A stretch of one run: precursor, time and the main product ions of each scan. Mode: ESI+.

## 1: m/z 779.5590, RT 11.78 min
strong (>30%): 184.0716 615.4986
medium (5-30%): 79.0535 93.0707 139.1125 147.1154 158.1028 175.1464 209.0760 259.2027 301.2155 333.2403 337.2701 341.3062 342.2898 597.4758 616.4951
weak (<5%): 105.0686 111.1193 135.1156 171.1218 285.2822 287.2339 299.0564 307.2233 335.2678 419.3064 617.5132

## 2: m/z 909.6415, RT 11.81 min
strong (>30%): 909.6476

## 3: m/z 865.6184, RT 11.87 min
strong (>30%): 865.6201
weak (<5%): 863.1766

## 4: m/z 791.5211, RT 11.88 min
strong (>30%): 791.5240
medium (5-30%): 184.0731 185.0769 497.3051 498.3009 535.2872 621.3141 622.3093 679.4473 789.5204
weak (<5%): 93.0693 109.0285 137.0587 243.0806 311.1733 331.2791 351.2512

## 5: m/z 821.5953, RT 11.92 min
strong (>30%): 821.5928
weak (<5%): 331.1780 401.8934

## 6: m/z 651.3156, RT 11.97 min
strong (>30%): 559.2688 560.2742 619.2921 651.3184
medium (5-30%): 473.2314 549.2827 561.2776 577.2798 587.2646 588.2683 591.2939 620.2946 621.2972
weak (<5%): 459.2200 460.2300 474.2438 485.2334 486.2073 503.2465 513.2301 515.2467 519.2469 531.2378 545.2577 550.2885 578.2852 589.2657 592.3019

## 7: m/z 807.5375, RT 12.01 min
strong (>30%): 184.0730
medium (5-30%): 215.1778 261.2242 307.2256 308.2309 309.2401 335.2581 336.2619
weak (<5%): 109.1009 121.0992 123.1143 133.0967 135.1151 145.0998 173.1348 185.0777 197.1337 205.1944 213.1606 233.1936 243.2114 295.2320 306.2782 337.2651 361.1917 417.2537 567.4424 585.4560

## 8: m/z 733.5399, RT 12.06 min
strong (>30%): 733.5435
medium (5-30%): 135.1162 184.0767
weak (<5%): 95.0873 149.1248 175.0763 181.0911 183.1156 206.1603 215.1800 277.2195 291.1944 304.2620 307.2348 308.2289 335.2589 623.4141 623.4497 624.4202 731.4798

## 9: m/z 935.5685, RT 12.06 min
strong (>30%): 769.4860 935.5715
medium (5-30%): 657.3472 770.4916
weak (<5%): 173.1340 175.1278 207.1035 311.2628 313.2743 335.2633 353.1505 491.2605 519.2818 657.2866 681.3469 682.3461 771.5060 773.5261

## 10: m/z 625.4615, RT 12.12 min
strong (>30%): 622.0292 623.0324
medium (5-30%): 477.9885 540.0064 541.0086
weak (<5%): 277.1783 287.9486 329.9604 331.9539 351.9610 353.9565 393.9704 394.9731 413.9779 415.9728 455.9884 456.9915 457.9800 475.9964 478.9924 558.0150 559.0184

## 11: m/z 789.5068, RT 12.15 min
strong (>30%): 184.0730 789.5111
medium (5-30%): 148.0012 185.0749 497.3094 533.2773 787.4600
weak (<5%): 155.1029 185.0446 219.1727 315.1944 321.2343 328.1720 337.2695 498.3194 534.2762 621.3207 627.4651 786.6108

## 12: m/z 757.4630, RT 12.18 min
strong (>30%): 184.0717 277.1760
medium (5-30%): 109.0957 137.0568 184.0387 185.0795 221.1874 249.1791 278.1877 295.1899 613.4570 614.4380
weak (<5%): 83.0471 86.0934 119.0864 203.1804 213.1615 223.1554 231.1882 277.1429 300.2957 335.2237 337.2821 532.4280 594.4551 628.4556 649.4232 755.4550

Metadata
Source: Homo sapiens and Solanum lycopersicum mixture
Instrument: maXis
Material: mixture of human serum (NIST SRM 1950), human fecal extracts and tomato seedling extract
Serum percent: 0
Extract: 70/30 methanol/water, SPE Oasis HLB
Dataset: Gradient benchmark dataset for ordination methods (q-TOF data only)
